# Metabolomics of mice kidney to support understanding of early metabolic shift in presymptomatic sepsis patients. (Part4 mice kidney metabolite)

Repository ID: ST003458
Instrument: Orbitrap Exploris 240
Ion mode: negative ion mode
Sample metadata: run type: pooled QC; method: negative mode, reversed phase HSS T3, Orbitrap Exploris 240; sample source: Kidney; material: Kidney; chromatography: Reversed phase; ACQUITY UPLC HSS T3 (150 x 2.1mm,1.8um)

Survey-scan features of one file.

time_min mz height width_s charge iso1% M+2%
5.47 197.890 7.7e4 19 - - -
5.47 258.916 6.7e4 18 - - -
5.48 180.900 2.2e5 19 - - -
5.48 211.918 1.4e5 19 - - -
5.48 256.955 1.2e5 26 - - -
5.48 170.833 1.1e5 25 - - -
5.48 248.887 8.3e4 18 - - -
5.48 123.902 8.1e4 20 - - -
5.48 168.836 7.5e4 26 - - -
5.48 182.897 7.3e4 25 - - -
5.48 149.887 6.6e4 10 - - -
5.50 340.128 4.2e5 3 - - -
5.50 558.161 4.2e5 3 1 24 -
5.50 418.144 2.1e5 3 - - -
5.50 321.001 1.4e5 4 - - -
5.50 304.151 1.3e5 3 - - -
5.50 363.050 1.2e5 4 - - -
5.50 342.125 1.2e5 2 - - -
5.50 331.030 1.2e5 4 - - -
5.50 376.011 1.2e5 4 - - -
5.50 308.125 1.1e5 3 - - -
5.50 296.987 1.1e5 3 - - -
5.50 302.136 1.1e5 3 - - -
5.50 416.128 1.0e5 2 - - -
5.50 338.112 8.8e4 2 - - -
5.50 386.118 7.5e4 3 - - -
5.50 309.013 7.3e4 3 - - -
5.50 298.984 6.8e4 3 - - -
5.50 548.132 6.7e4 2 - - -
5.50 335.042 6.5e4 3 - - -
5.50 315.049 6.4e4 4 - - -
5.51 434.139 4.0e5 3 - - -
5.51 286.177 3.2e5 3 - - -
5.51 513.163 2.7e5 3 - - -
5.51 310.020 2.6e5 4 - - -
5.51 188.093 2.2e5 3 - - -
5.51 318.168 2.1e5 3 - - -
5.51 326.060 1.8e5 4 1 15 -
5.51 394.162 1.8e5 3 - - -
5.51 512.156 1.7e5 3 - - -
5.51 161.046 1.6e5 3 - - -
5.51 360.177 1.6e5 3 - - -
5.51 229.937 1.3e5 7 - - -
5.51 244.083 1.1e5 3 - - -
5.51 488.178 1.1e5 3 - - -
5.51 386.040 1.1e5 4 - - -
5.51 263.026 1.1e5 3 - - -
5.51 591.106 9.0e4 3 - - -
5.51 288.156 8.6e4 4 - - -
5.51 305.989 8.1e4 3 - - -
5.51 458.153 7.5e4 3 - - -
5.51 325.014 7.0e4 3 - - -
5.51 262.018 6.7e4 3 - - -
5.51 309.984 6.3e4 3 - - -
5.52 359.055 4.7e5 3 - - -
5.52 616.290 4.6e5 3 - - -
5.52 513.129 4.5e5 3 1 30 -
5.52 304.079 3.7e5 3 - - -
5.52 475.983 3.4e5 4 1 26 -
5.52 588.344 3.4e5 3 - - -
5.52 607.269 3.1e5 3 - - -
5.52 640.253 3.1e5 3 1 30 -
5.52 400.179 2.8e5 3 1 18 -
5.52 154.089 2.8e5 3 - - -
5.52 743.415 2.8e5 3 - - -
5.52 171.116 2.6e5 3 - - -
5.52 442.173 2.6e5 3 1 29 -
5.52 447.176 2.3e5 3 - - -
5.52 437.144 1.9e5 3 - - -
5.52 261.146 1.8e5 3 - - -
5.52 255.044 1.6e5 3 - - -
5.52 603.107 1.6e5 3 - - -
5.52 570.284 1.5e5 3 - - -
5.52 240.109 1.4e5 3 - - -
5.52 129.019 1.2e5 3 - - -
5.52 213.124 1.1e5 7 - - -
5.52 460.214 1.0e5 3 - - -
5.52 302.080 9.1e4 3 - - -
5.52 503.101 8.4e4 3 - - -
5.52 357.214 7.9e4 3 - - -
5.52 429.977 7.3e4 3 - - -
5.52 186.934 6.9e4 7 - - -
5.53 357.226 3.4e5 3 - - -
5.53 273.055 3.3e5 4 - - -
5.53 489.166 2.8e5 3 - - -
5.53 316.188 2.4e5 4 1 17 -
5.53 297.122 2.3e5 3 - - -
5.53 386.005 1.7e5 3 - - -
5.53 310.117 1.6e5 3 - - -
5.53 375.139 1.4e5 3 - - -
5.53 375.977 1.3e5 3 - - -
5.53 388.134 8.4e4 3 - - -
5.53 316.057 8.2e4 3 - - -
5.53 261.007 8.1e4 5 - - -
5.53 405.073 6.6e4 3 - - -
5.54 375.188 4.5e5 3 1 21 -
5.54 320.173 4.3e5 3 - - -
5.54 426.089 1.8e5 3 - - -
5.54 392.128 1.7e5 3 - - -
5.54 550.111 1.6e5 2 - - -
